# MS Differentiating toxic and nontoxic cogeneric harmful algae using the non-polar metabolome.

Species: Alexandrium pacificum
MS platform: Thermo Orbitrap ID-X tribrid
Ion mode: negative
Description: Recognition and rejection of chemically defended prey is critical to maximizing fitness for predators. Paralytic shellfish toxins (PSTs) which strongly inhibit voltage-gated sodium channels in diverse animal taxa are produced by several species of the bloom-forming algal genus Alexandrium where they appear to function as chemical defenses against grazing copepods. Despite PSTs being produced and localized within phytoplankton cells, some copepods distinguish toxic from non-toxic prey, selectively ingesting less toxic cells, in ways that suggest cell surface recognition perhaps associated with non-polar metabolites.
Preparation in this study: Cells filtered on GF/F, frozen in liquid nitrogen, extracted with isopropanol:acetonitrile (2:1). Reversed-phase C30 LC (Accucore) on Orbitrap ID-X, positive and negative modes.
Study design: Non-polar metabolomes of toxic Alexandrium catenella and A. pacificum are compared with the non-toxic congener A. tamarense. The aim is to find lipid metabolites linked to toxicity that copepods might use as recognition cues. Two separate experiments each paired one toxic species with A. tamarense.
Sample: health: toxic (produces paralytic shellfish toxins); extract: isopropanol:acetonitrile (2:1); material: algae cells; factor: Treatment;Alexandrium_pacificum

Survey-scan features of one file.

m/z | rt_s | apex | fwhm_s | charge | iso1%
722.599 | 164 | 1.7e6 | 2 | - | -
393.278 | 164 | 1.7e6 | 3 | 1 | 29
339.290 | 164 | 1.6e6 | 2 | 1 | 20
841.580 | 164 | 1.5e6 | 3 | 1 | 55
507.443 | 164 | 1.2e6 | 8 | 1 | 43
977.548 | 165 | 1.1e7 | 3 | 1 | 61
551.469 | 165 | 6.1e6 | 7 | 1 | 35
799.465 | 165 | 3.3e6 | 3 | 1 | 47
737.464 | 165 | 3.0e6 | 6 | 1 | 45
876.585 | 165 | 1.6e6 | 7 | 1 | 54
403.307 | 165 | 1.2e6 | 4 | 1 | 26
407.296 | 165 | 6.1e6 | 3 | 1 | 32
885.483 | 165 | 1.3e6 | 3 | 1 | 48
801.436 | 166 | 4.0e6 | 3 | 1 | 53
811.464 | 166 | 2.0e8 | 4 | 1 | 51
1577.930 | 166 | 4.0e6 | 3 | 1 | 97
925.442 | 166 | 2.7e6 | 3 | 1 | 56
1173.762 | 166 | 1.5e6 | 3 | 1 | 72
1001.548 | 167 | 1.6e7 | 4 | 1 | 60
623.452 | 167 | 2.5e6 | 6 | 1 | 41
879.452 | 167 | 1.8e6 | 6 | 1 | 56
721.469 | 167 | 1.1e6 | 7 | 1 | 45
801.480 | 170 | 2.5e6 | 3 | 1 | 48
763.479 | 171 | 2.1e6 | 7 | 1 | 60
1772.048 | 172 | 3.1e6 | 4 | 1 | 119
927.458 | 172 | 2.9e6 | 4 | 1 | 59
803.452 | 172 | 2.4e6 | 4 | 1 | 50
1581.962 | 172 | 2.2e6 | 4 | 1 | 97
1962.129 | 172 | 1.5e6 | 4 | 1 | 123
813.480 | 172 | 1.8e8 | 4 | 1 | 51
1003.563 | 172 | 1.4e8 | 4 | 1 | 60
881.467 | 172 | 4.5e6 | 5 | 1 | 60
723.436 | 173 | 2.3e6 | 4 | 1 | 35
425.364 | 173 | 2.2e6 | 13 | 1 | 27
682.490 | 173 | 1.8e6 | 4 | 1 | 46
911.499 | 173 | 1.2e6 | 4 | 1 | 86
739.479 | 174 | 2.5e6 | 7 | 1 | 53
1015.564 | 174 | 1.5e6 | 4 | 1 | 60
539.469 | 175 | 1.9e6 | 6 | 1 | 35
565.483 | 175 | 1.3e6 | 13 | - | -
979.564 | 176 | 1.3e7 | 3 | 1 | 54
761.452 | 176 | 2.2e6 | 3 | 1 | 43
864.563 | 176 | 1.4e6 | 4 | 1 | 69
413.375 | 177 | 1.7e6 | 4 | 1 | 31
465.432 | 178 | 7.2e6 | 4 | 1 | 33
789.495 | 178 | 4.5e6 | 7 | 1 | 49
523.474 | 178 | 3.7e6 | 10 | 1 | 37
158.975 | 178 | 1.2e6 | 6 | - | -
815.495 | 178 | 1.0e7 | 3 | 1 | 53
495.443 | 179 | 6.4e6 | 5 | 1 | 31
907.483 | 179 | 1.3e6 | 6 | - | -
537.490 | 180 | 1.8e6 | 10 | 1 | 39
839.495 | 180 | 1.0e8 | 4 | 1 | 52
1633.992 | 180 | 1.4e6 | 3 | 1 | 103
465.396 | 180 | 1.4e6 | 5 | - | -
837.483 | 181 | 1.8e7 | 4 | 1 | 51
1029.580 | 181 | 9.0e6 | 4 | 1 | 59
773.500 | 181 | 1.6e6 | 7 | 1 | 60
937.514 | 181 | 2.5e7 | 4 | 1 | 56
535.474 | 181 | 2.7e6 | 5 | 1 | 40
689.463 | 182 | 1.9e6 | 6 | 1 | 55
383.353 | 182 | 1.3e6 | 6 | 1 | 31
737.452 | 182 | 1.4e6 | 4 | 1 | 41
976.616 | 183 | 6.1e6 | 4 | 1 | 64
1005.580 | 183 | 2.9e6 | 4 | 1 | 63
890.579 | 185 | 6.4e6 | 3 | 1 | 56
764.436 | 185 | 1.1e6 | 3 | 1 | 44
815.495 | 185 | 5.9e6 | 4 | 1 | 54
553.483 | 185 | 2.8e6 | 12 | 1 | 39
746.543 | 186 | 5.7e6 | 4 | 1 | 46
765.471 | 186 | 2.6e6 | 3 | - | -
158.975 | 186 | 2.4e6 | 4 | - | -
567.499 | 186 | 2.1e6 | 9 | 1 | 35
383.189 | 186 | 3.7e6 | 3 | 1 | 18
509.459 | 186 | 3.5e6 | 8 | 1 | 29
831.483 | 186 | 2.2e6 | 3 | 1 | 52
955.488 | 187 | 3.4e6 | 3 | 1 | 59
682.526 | 187 | 1.1e6 | 4 | 1 | 45
841.511 | 187 | 1.1e8 | 4 | 1 | 54
876.584 | 187 | 4.4e6 | 4 | 1 | 60
909.498 | 187 | 3.6e6 | 3 | 1 | 50
1638.025 | 187 | 2.1e6 | 3 | 1 | 91
615.463 | 190 | 1.4e6 | 3 | 1 | 42
397.369 | 190 | 1.3e6 | 6 | - | -
763.467 | 190 | 7.3e7 | 4 | 1 | 43
865.511 | 190 | 6.8e6 | 3 | 1 | 55
593.515 | 190 | 3.7e6 | 8 | 1 | 40
649.411 | 190 | 1.8e6 | 3 | 1 | 47
479.448 | 190 | 1.7e6 | 4 | 1 | 31
693.418 | 190 | 1.4e6 | 4 | 1 | 51
766.466 | 190 | 1.3e6 | 4 | 1 | 21
651.557 | 190 | 1.2e6 | 9 | 1 | 41
439.380 | 191 | 1.4e6 | 17 | 1 | 33
579.499 | 191 | 1.3e6 | 5 | 1 | 41
453.395 | 191 | 1.3e6 | 4 | 1 | 32
817.511 | 192 | 3.1e7 | 3 | 1 | 51
1043.601 | 193 | 8.8e6 | 4 | 1 | 54
916.594 | 194 | 6.0e7 | 4 | 1 | 62
1788.192 | 194 | 1.2e6 | 3 | 1 | 127
816.563 | 197 | 4.7e7 | 4 | 1 | 52
867.527 | 198 | 1.5e7 | 4 | 1 | 56
718.511 | 198 | 1.2e6 | 5 | 1 | 35
651.426 | 199 | 1.3e6 | 3 | 1 | 51
695.433 | 199 | 2.3e6 | 4 | 1 | 44
453.395 | 199 | 1.7e6 | 7 | 1 | 28
680.510 | 199 | 1.7e6 | 3 | 1 | 45
493.427 | 199 | 1.2e6 | 4 | 1 | 34
789.483 | 199 | 1.1e6 | 4 | 1 | 45
581.515 | 200 | 1.9e6 | 7 | 1 | 40
667.479 | 200 | 1.9e6 | 6 | 1 | 36
607.530 | 200 | 1.2e6 | 8 | 1 | 39
717.471 | 201 | 5.3e6 | 4 | 1 | 34
767.495 | 201 | 1.3e6 | 4 | 1 | 54
843.526 | 201 | 3.1e6 | 4 | 1 | 52
588.430 | 203 | 1.1e7 | 4 | 1 | 36
787.500 | 203 | 6.1e6 | 4 | 1 | 46
431.378 | 204 | 1.3e6 | 4 | 1 | 26
441.406 | 204 | 1.7e7 | 4 | 1 | 29
863.564 | 204 | 3.1e6 | 4 | 1 | 54
158.975 | 204 | 2.5e6 | 5 | - | -
837.814 | 204 | 2.5e6 | 4 | 1 | 51
834.595 | 204 | 1.7e6 | 4 | 1 | 45
881.548 | 205 | 9.3e6 | 4 | 1 | 48
565.520 | 205 | 2.3e6 | 7 | 1 | 32
614.445 | 206 | 1.2e7 | 4 | 1 | 39
595.530 | 206 | 1.6e6 | 7 | 1 | 48
865.514 | 207 | 2.3e7 | 4 | 1 | 52
507.479 | 207 | 7.3e6 | 4 | 1 | 37
851.564 | 207 | 1.7e6 | 4 | 1 | 50
579.535 | 207 | 1.2e6 | 4 | 1 | 44
537.490 | 208 | 6.5e6 | 4 | 1 | 35
893.542 | 208 | 4.0e6 | 4 | 1 | 56
835.569 | 208 | 1.8e6 | 7 | 1 | 60
493.427 | 208 | 1.2e6 | 5 | 1 | 37
577.520 | 209 | 1.7e6 | 5 | 1 | 41
765.483 | 209 | 2.2e8 | 5 | 1 | 44
1531.974 | 209 | 4.3e6 | 4 | 1 | 80
768.481 | 209 | 3.5e6 | 5 | 1 | 27
717.495 | 209 | 3.4e6 | 5 | 1 | 44
833.554 | 212 | 2.5e6 | 6 | 1 | 52
874.605 | 212 | 1.6e6 | 4 | 1 | 52
819.527 | 212 | 1.1e6 | 4 | 1 | 47
791.498 | 212 | 7.4e6 | 5 | 1 | 45
646.490 | 212 | 6.7e6 | 3 | 1 | 36
666.495 | 212 | 4.0e6 | 8 | 1 | 39
830.579 | 213 | 3.0e6 | 4 | 1 | 49
1121.649 | 214 | 2.9e6 | 4 | 1 | 59
904.616 | 214 | 3.2e7 | 4 | 1 | 57
774.574 | 215 | 1.8e7 | 4 | 1 | 48
805.558 | 215 | 4.2e6 | 5 | 1 | 47
743.487 | 215 | 1.6e6 | 6 | 1 | 44
818.579 | 217 | 4.1e6 | 4 | 1 | 45
731.487 | 217 | 1.3e6 | 6 | 1 | 36
881.519 | 218 | 3.0e6 | 4 | 1 | 48
769.511 | 218 | 7.8e6 | 4 | 1 | 43
551.506 | 218 | 2.9e6 | 5 | 1 | 34
865.579 | 219 | 1.3e7 | 6 | 1 | 51
796.558 | 219 | 1.2e7 | 4 | 1 | 47
491.342 | 220 | 9.8e6 | 4 | 1 | 21
793.558 | 220 | 8.5e6 | 5 | 1 | 50
602.446 | 220 | 6.1e6 | 4 | 1 | 37
537.490 | 220 | 3.2e6 | 8 | 1 | 33
983.503 | 220 | 2.4e6 | 4 | 1 | 72
723.465 | 220 | 2.0e6 | 3 | 1 | 56
595.530 | 220 | 1.5e6 | 8 | 1 | 36
635.562 | 220 | 2.3e6 | 11 | 1 | 42
794.579 | 220 | 1.2e6 | 4 | 1 | 54
703.458 | 222 | 6.3e6 | 4 | 1 | 45
747.465 | 223 | 3.4e6 | 4 | 1 | 49
628.461 | 223 | 2.4e6 | 4 | 1 | 42
158.975 | 223 | 2.4e6 | 6 | - | -
1013.514 | 223 | 2.4e6 | 3 | 1 | 70
642.477 | 223 | 2.4e6 | 4 | 1 | 46
686.500 | 223 | 1.5e6 | 3 | 1 | 43
1171.664 | 224 | 6.3e6 | 4 | 1 | 68
793.503 | 224 | 2.3e6 | 5 | 1 | 27
744.491 | 225 | 2.9e6 | 4 | 1 | 44
819.574 | 225 | 1.4e6 | 4 | 1 | 56
521.495 | 225 | 1.4e6 | 6 | - | -
793.511 | 225 | 1.3e6 | 4 | 1 | 50
1071.633 | 225 | 2.9e6 | 3 | 1 | 51
819.527 | 225 | 1.3e6 | 3 | 1 | 61
680.511 | 227 | 3.4e6 | 3 | 1 | 41
959.595 | 227 | 3.3e6 | 3 | 1 | 55
699.465 | 227 | 2.3e6 | 2 | 1 | 47
1097.648 | 227 | 1.8e6 | 4 | 1 | 69
844.595 | 230 | 1.5e8 | 6 | 1 | 55
1644.193 | 230 | 6.7e6 | 4 | 1 | 107
719.495 | 230 | 1.8e6 | 7 | 1 | 41
668.493 | 230 | 1.3e6 | 8 | - | -
719.487 | 232 | 3.0e6 | 5 | 1 | 41
744.563 | 232 | 2.1e6 | 5 | 1 | 44
745.503 | 232 | 1.3e6 | 2 | - | -
1505.071 | 233 | 1.3e6 | 4 | 1 | 106
807.574 | 234 | 1.5e7 | 6 | 1 | 51
705.474 | 234 | 4.6e6 | 4 | 1 | 44
745.503 | 234 | 1.8e6 | 7 | - | -
983.503 | 234 | 1.6e6 | 3 | 1 | 74
688.516 | 234 | 1.6e6 | 3 | 1 | 57
749.480 | 235 | 3.9e6 | 4 | 1 | 47
743.487 | 235 | 6.3e6 | 4 | 1 | 39
632.489 | 236 | 7.7e6 | 4 | 1 | 39
795.527 | 236 | 1.8e6 | 5 | 1 | 43
616.461 | 236 | 1.9e7 | 4 | 1 | 35
746.498 | 236 | 2.1e6 | 4 | 1 | 38
815.531 | 238 | 2.6e7 | 4 | 1 | 54
1009.611 | 238 | 2.1e6 | 4 | 1 | 66
642.477 | 239 | 8.9e6 | 5 | 1 | 37
796.558 | 239 | 4.4e6 | 4 | 1 | 43
469.438 | 240 | 3.2e7 | 4 | 1 | 30
893.877 | 240 | 5.7e6 | 3 | 1 | 60
821.542 | 240 | 2.1e6 | 4 | 1 | 44
630.477 | 241 | 8.9e6 | 4 | 1 | 36
846.610 | 241 | 2.3e6 | 4 | 1 | 60
649.449 | 241 | 1.9e6 | 4 | 1 | 37
844.594 | 242 | 8.6e6 | 9 | - | -
656.493 | 243 | 1.9e7 | 3 | 1 | 43
821.590 | 243 | 5.8e6 | 4 | 1 | 49
607.567 | 243 | 1.3e6 | 5 | 1 | 42
935.595 | 243 | 3.3e6 | 4 | 1 | 56
741.516 | 243 | 1.2e6 | 7 | 1 | 45
793.514 | 245 | 1.1e8 | 5 | 1 | 46
1588.037 | 245 | 1.7e6 | 4 | 1 | 88
549.527 | 245 | 4.8e6 | 7 | 1 | 41
619.567 | 245 | 1.2e6 | 7 | 1 | 44
579.535 | 246 | 4.1e6 | 5 | 1 | 39
861.502 | 246 | 1.1e6 | 6 | 1 | 45
682.508 | 246 | 2.4e6 | 5 | 1 | 46
701.500 | 246 | 2.3e6 | 4 | 1 | 42
731.489 | 247 | 8.2e6 | 4 | 1 | 47
527.412 | 247 | 2.2e6 | 4 | 1 | 35
774.500 | 248 | 1.2e6 | 4 | - | -
775.497 | 248 | 4.6e6 | 4 | 1 | 52
819.530 | 249 | 1.3e7 | 4 | 1 | 49
632.489 | 249 | 8.4e6 | 4 | 1 | 41
822.537 | 249 | 2.0e7 | 4 | 1 | 49
802.605 | 253 | 7.1e6 | 4 | 1 | 47
745.503 | 253 | 1.9e6 | 5 | 1 | 43
810.574 | 253 | 1.4e6 | 4 | 1 | 46
620.489 | 254 | 1.2e7 | 4 | 1 | 41
690.531 | 254 | 3.9e6 | 4 | 1 | 42
574.484 | 254 | 1.3e6 | 4 | 1 | 43
675.465 | 255 | 1.7e6 | 6 | 1 | 43
707.489 | 256 | 7.9e6 | 4 | 1 | 52
1369.981 | 256 | 1.3e6 | 4 | 1 | 109
797.542 | 256 | 2.2e7 | 4 | 1 | 46
751.496 | 256 | 7.4e6 | 6 | 1 | 53
750.500 | 256 | 2.0e6 | 6 | - | -
563.540 | 256 | 1.5e6 | 5 | 1 | 38
630.477 | 256 | 1.4e6 | 4 | 1 | 35
865.530 | 256 | 1.2e6 | 4 | 1 | 48
623.536 | 256 | 1.2e6 | 5 | - | -
593.551 | 257 | 1.9e6 | 6 | 1 | 40
589.450 | 257 | 1.7e6 | 4 | 1 | 36
997.647 | 258 | 2.9e6 | 4 | 1 | 57
854.564 | 258 | 2.5e6 | 4 | 1 | 54
688.492 | 258 | 2.4e6 | 5 | 1 | 41
670.508 | 259 | 7.7e7 | 5 | 1 | 43
649.552 | 260 | 2.4e6 | 7 | 1 | 46
646.505 | 261 | 3.7e6 | 6 | 1 | 43
1383.017 | 261 | 1.1e6 | 3 | 1 | 109
632.456 | 261 | 1.1e6 | 4 | 1 | 32
675.568 | 262 | 1.2e6 | 6 | 1 | 46
801.512 | 262 | 8.7e6 | 6 | 1 | 56
800.516 | 262 | 2.2e6 | 6 | - | -
757.505 | 263 | 4.2e7 | 4 | 1 | 54
1470.013 | 263 | 6.4e6 | 4 | 1 | 109
696.524 | 263 | 5.1e6 | 5 | 1 | 41
747.476 | 263 | 1.2e6 | 6 | - | -
743.532 | 263 | 1.2e6 | 4 | 1 | 42
553.494 | 264 | 1.2e6 | 4 | 1 | 33
740.547 | 264 | 1.4e6 | 5 | 1 | 46
651.464 | 265 | 3.1e6 | 4 | 1 | 37
634.505 | 266 | 1.6e8 | 4 | 1 | 42
588.499 | 266 | 1.6e7 | 4 | 1 | 41
702.492 | 266 | 7.0e6 | 8 | 1 | 43
1224.013 | 266 | 1.9e6 | 4 | 1 | 94
847.558 | 266 | 5.0e6 | 6 | 1 | 47
640.515 | 267 | 1.6e6 | 4 | 1 | 40
748.482 | 268 | 6.5e6 | 6 | 1 | 50
1363.042 | 269 | 1.9e6 | 3 | 1 | 89
624.476 | 269 | 3.4e7 | 3 | 1 | 37
773.534 | 269 | 1.7e7 | 3 | 1 | 44
651.495 | 269 | 5.2e6 | 3 | 1 | 35
747.518 | 269 | 4.9e6 | 4 | 1 | 42
439.252 | 269 | 1.5e6 | 3 | 1 | 24
873.574 | 269 | 1.2e6 | 4 | 1 | 59
677.609 | 270 | 1.2e6 | 24 | - | -
703.563 | 270 | 1.1e6 | 4 | 1 | 56
657.473 | 272 | 5.2e6 | 5 | 1 | 44
872.626 | 273 | 1.1e7 | 5 | 1 | 55
747.526 | 273 | 2.8e6 | 4 | 1 | 41
772.594 | 274 | 1.3e7 | 5 | 1 | 51
701.480 | 274 | 7.3e6 | 7 | 1 | 42
700.484 | 274 | 1.7e6 | 6 | - | -
773.542 | 276 | 2.1e7 | 4 | 1 | 45
622.505 | 277 | 2.9e6 | 4 | 1 | 39
841.530 | 277 | 1.4e6 | 5 | 1 | 42
1110.645 | 277 | 2.9e6 | 4 | 1 | 72
707.558 | 277 | 1.3e6 | 9 | 1 | 50
833.579 | 279 | 2.3e6 | 4 | 1 | 53
803.528 | 280 | 1.2e6 | 4 | 1 | 65
666.531 | 281 | 3.7e6 | 4 | 1 | 39
1052.639 | 281 | 4.8e6 | 6 | 1 | 74
762.498 | 282 | 4.6e6 | 4 | 1 | 48
716.508 | 282 | 3.6e6 | 6 | 1 | 46
648.520 | 283 | 5.0e7 | 5 | 1 | 44
602.515 | 283 | 4.9e6 | 5 | 1 | 39
665.511 | 283 | 1.3e6 | 5 | 1 | 42
638.492 | 283 | 8.2e6 | 4 | 1 | 38
601.449 | 283 | 4.2e6 | 5 | 1 | 35
692.547 | 283 | 1.3e6 | 5 | 1 | 49
761.534 | 285 | 5.9e6 | 5 | 1 | 43
658.508 | 285 | 1.7e6 | 4 | 1 | 39
497.470 | 287 | 4.0e7 | 4 | 1 | 32
949.940 | 287 | 5.1e6 | 4 | 1 | 65
787.549 | 287 | 9.0e6 | 5 | 1 | 47
799.558 | 287 | 2.0e6 | 6 | 1 | 45
709.505 | 287 | 1.8e6 | 5 | 1 | 57
1161.976 | 287 | 1.2e6 | 3 | 1 | 79
677.480 | 288 | 4.0e6 | 6 | 1 | 40
753.512 | 288 | 2.4e6 | 6 | 1 | 52
523.486 | 290 | 9.1e6 | 4 | 1 | 32
821.546 | 290 | 2.0e6 | 5 | 1 | 45
703.496 | 291 | 3.8e6 | 6 | 1 | 2
591.572 | 291 | 3.4e6 | 5 | 1 | 38
621.582 | 291 | 2.5e6 | 6 | 1 | 47
566.478 | 291 | 1.3e6 | 4 | 1 | 35
704.499 | 292 | 1.6e6 | 5 | 1 | 21
835.594 | 292 | 5.7e6 | 5 | 1 | 50
158.975 | 296 | 3.3e6 | 7 | 1 | 4
776.545 | 297 | 1.7e6 | 5 | 1 | 43
653.480 | 298 | 2.5e6 | 4 | 1 | 42
761.534 | 298 | 1.9e6 | 4 | 1 | 45
802.560 | 298 | 2.7e6 | 5 | 1 | 46
787.549 | 300 | 8.5e6 | 5 | 1 | 46
523.486 | 300 | 1.2e6 | 6 | 1 | 28
753.512 | 302 | 1.4e6 | 5 | 1 | 47
621.582 | 303 | 1.6e6 | 12 | 1 | 35
727.496 | 303 | 1.2e6 | 7 | 1 | 49
591.572 | 303 | 2.5e6 | 8 | 1 | 39
617.482 | 303 | 1.8e6 | 4 | 1 | 42
703.496 | 305 | 5.0e6 | 6 | 1 | 41
702.500 | 305 | 1.3e6 | 6 | - | -
649.454 | 307 | 1.2e6 | 4 | 1 | 23
660.488 | 311 | 1.7e6 | 4 | 1 | 46
1012.710 | 311 | 2.8e6 | 5 | 1 | 61
691.563 | 311 | 1.9e6 | 6 | 1 | 47
717.579 | 313 | 1.6e7 | 5 | 1 | 45
581.526 | 315 | 1.1e7 | 4 | 1 | 40
678.500 | 315 | 2.5e6 | 5 | - | -
950.673 | 315 | 1.7e6 | 5 | 1 | 65
775.550 | 315 | 1.6e6 | 4 | 1 | 42
665.500 | 315 | 1.4e6 | 3 | 1 | 44
679.496 | 316 | 1.0e7 | 5 | 1 | 42
635.489 | 316 | 1.8e6 | 3 | 1 | 35
668.547 | 317 | 2.4e7 | 4 | 1 | 44
790.560 | 317 | 7.1e6 | 5 | 1 | 42
826.569 | 317 | 1.6e6 | 4 | 1 | 41
1544.021 | 317 | 1.1e6 | 4 | 1 | 112
953.528 | 318 | 7.2e7 | 6 | 1 | 76
1862.060 | 319 | 1.3e6 | 3 | 1 | 172
816.576 | 319 | 1.5e7 | 6 | 1 | 46
694.563 | 322 | 1.2e6 | 4 | 1 | 41
570.510 | 322 | 6.7e6 | 4 | 1 | 37
608.526 | 322 | 6.2e6 | 3 | 1 | 41
717.579 | 322 | 3.2e6 | 4 | 1 | 44
729.512 | 323 | 1.0e7 | 6 | 1 | 51
728.515 | 323 | 2.6e6 | 6 | - | -
626.536 | 323 | 1.2e6 | 5 | 1 | 47
685.505 | 324 | 8.0e6 | 4 | 1 | 46
1326.012 | 324 | 1.5e6 | 4 | 1 | 85
481.427 | 324 | 1.2e6 | 5 | 1 | 31
972.524 | 325 | 1.6e6 | 4 | 1 | 36
969.523 | 326 | 2.5e7 | 4 | 1 | 75
983.539 | 326 | 1.1e6 | 6 | 1 | 59
801.573 | 326 | 4.7e6 | 6 | 1 | 42
1291.884 | 326 | 1.5e6 | 4 | 1 | 100
691.599 | 327 | 1.5e6 | 6 | 1 | 43
967.544 | 328 | 1.8e7 | 4 | 1 | 72
711.520 | 328 | 5.1e6 | 6 | 1 | 47
1289.905 | 328 | 1.6e6 | 4 | 1 | 95
755.528 | 329 | 5.8e6 | 6 | 1 | 52
837.568 | 329 | 5.3e6 | 4 | 1 | 53
754.531 | 329 | 1.5e6 | 6 | - | -
951.513 | 330 | 2.4e6 | 4 | 1 | 71
790.561 | 332 | 1.7e6 | 6 | 1 | 50
816.576 | 334 | 1.2e7 | 5 | 1 | 46
731.594 | 335 | 4.1e6 | 6 | 1 | 45
967.544 | 336 | 1.2e7 | 4 | 1 | 73
629.480 | 337 | 5.5e6 | 4 | 1 | 38
628.484 | 337 | 1.5e6 | 4 | 1 | 17
952.688 | 339 | 3.2e7 | 6 | 1 | 68
525.501 | 339 | 1.3e7 | 7 | - | -
682.562 | 339 | 5.3e6 | 6 | 1 | 44
1020.676 | 339 | 1.2e6 | 7 | 1 | 70
655.496 | 340 | 4.3e6 | 5 | 1 | 40
830.592 | 342 | 2.0e6 | 4 | 1 | 43
526.505 | 342 | 4.5e6 | 7 | 1 | 16
551.517 | 342 | 1.9e6 | 4 | 1 | 39
